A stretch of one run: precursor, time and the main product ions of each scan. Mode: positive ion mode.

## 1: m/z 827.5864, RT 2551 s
mz,intensity
91.0541,2
93.0698,3
95.0855,3
102.0547,100
107.0854,2
119.0857,2
121.1006,3
135.1168,2
146.9814,3
184.0725,31
243.9946,22
279.2675,11
284.0249,5
305.9793,8
306.9780,3
324.2890,4
399.2230,3
522.2513,2
643.4691,2
644.4681,4
725.4515,5
726.4482,2
767.4785,6
769.4968,3
794.4689,10
795.4736,5

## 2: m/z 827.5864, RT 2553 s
mz,intensity
269.2197,2
324.2654,26
361.2663,14
441.3011,4
496.2964,7
542.3030,27
583.5285,100
584.1522,4
642.7195,2
767.5209,7
768.5355,5
781.9204,4
782.5887,20
797.3956,2
809.4749,8
827.5865,30

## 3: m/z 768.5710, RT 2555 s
mz,intensity
95.0852,5
109.1009,4
123.1161,3
184.0724,9
198.9733,62
199.9768,4
216.9839,5
239.2358,9
301.2093,2
313.2726,15
489.2563,4
490.2598,3
511.2383,5
512.2408,3
551.5007,100

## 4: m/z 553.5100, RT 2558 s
mz,intensity
123.1233,12
124.0368,6
125.1141,6
137.0430,10
138.0722,6
139.1282,2
151.1130,4
152.0849,4
165.1730,4
166.0759,2
221.2033,9
222.2678,9
239.1504,100
240.1716,87
241.1776,13
296.1808,2
313.2239,11
508.4445,3
535.4913,3

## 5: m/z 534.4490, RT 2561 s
mz,intensity
123.0690,7
137.0436,6
223.1645,8
276.3057,9
286.2162,7
315.1524,9
316.2778,7
340.1903,11
348.2222,11
387.3793,9
402.4297,8
403.4065,9
404.3790,23
417.4114,11
422.4965,8
429.0194,11
439.4435,10
442.4532,10
446.0879,8
447.3914,9
453.3525,16
461.3746,12
470.5608,10
471.4825,51
474.2959,18
476.4682,11
479.2357,20
489.4178,45
491.1984,9
498.3070,9
499.2137,8
507.9308,10
515.5244,11
516.4250,100
517.3856,48
526.2543,13

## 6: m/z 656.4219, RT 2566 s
mz,intensity
443.1750,19
499.2371,100
555.2998,16

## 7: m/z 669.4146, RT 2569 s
mz,intensity
195.0147,16
283.3155,9
312.7145,9
329.3507,9
350.4024,8
418.1520,7
463.3867,7
469.4033,8
479.4613,12
483.4446,7
484.4242,36
487.4435,11
488.6906,7
511.6167,10
522.6262,8
537.5305,7
544.5250,28
545.6605,18
563.6075,9
564.3514,18
571.5343,24
575.4937,8
587.5703,8
588.6506,7
593.5337,13
605.7471,11
606.6864,23
609.2914,18
611.3986,100
612.2778,11
613.4203,35
623.5623,25
624.5000,67
650.6288,30
651.6918,49
652.5910,14

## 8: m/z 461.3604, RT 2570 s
mz,intensity
85.0986,29
99.0748,35
113.1087,8
141.0543,69
148.9314,12
155.1112,60
289.1617,100
303.0701,96
307.1595,34
321.2006,34
443.3973,3

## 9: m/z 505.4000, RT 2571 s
mz,intensity
154.9750,13
223.1842,8
229.2712,8
249.2813,9
281.0031,47
282.0479,14
283.0765,36
311.2303,15
341.3354,8
343.0840,23
353.1700,7
361.2523,8
366.0575,16
370.1809,9
375.3785,13
381.7519,13
415.3813,10
417.1776,37
429.4195,12
442.4254,19
444.1602,7
445.4085,38
447.2304,19
449.2598,10
451.3689,8
459.6805,13
460.4133,70
461.3061,19
469.3304,15
470.4914,10
477.8004,10
486.8486,7
487.4949,100
488.3728,42
489.1863,7
497.2593,8

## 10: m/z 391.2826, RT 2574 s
mz,intensity
113.0680,31
148.9372,99
166.9603,23
261.1471,19
279.0905,100
373.3320,10
374.3010,2

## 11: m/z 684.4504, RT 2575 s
mz,intensity
118.0495,14
149.0444,23
167.0550,5
171.1039,3
184.0726,10
221.0830,27
222.2483,3
223.0623,6
225.0418,30
239.0946,15
250.2521,16
281.0501,10
285.0078,20
299.0599,12
309.6756,3
324.9948,4
331.1748,4
341.0164,50
355.0685,49
359.0271,87
400.9849,6
429.0853,30
443.1685,5
474.9860,4
480.9990,3
499.2380,100
555.3004,89
575.5400,4
611.3623,25

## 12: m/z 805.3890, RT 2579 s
mz,intensity
184.0279,100
185.0182,8
194.9635,47
221.9554,57
222.8653,3
463.2634,3
494.4333,2
564.3224,8
565.3744,4
583.5839,7
584.6624,3
605.5864,6
606.6517,4
611.4385,2
619.6008,6
620.5972,9
703.5569,42
704.5355,21
745.5874,4
746.6261,2
786.7017,4
787.6931,3

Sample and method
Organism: Mus musculus
Mass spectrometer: LTQ Orbitrap Velos
Study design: Mouse lungs were collected after infection with wild-type H7N9 influenza virus, mutant H7N9 viruses or mock inoculum. Lipidomics was measured at 1, 2, 4 and 7 days post infection to follow the host lipid response over time.
Preparation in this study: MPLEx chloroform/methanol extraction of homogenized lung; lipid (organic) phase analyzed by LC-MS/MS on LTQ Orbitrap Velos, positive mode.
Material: lung
Time: 1 days
Method: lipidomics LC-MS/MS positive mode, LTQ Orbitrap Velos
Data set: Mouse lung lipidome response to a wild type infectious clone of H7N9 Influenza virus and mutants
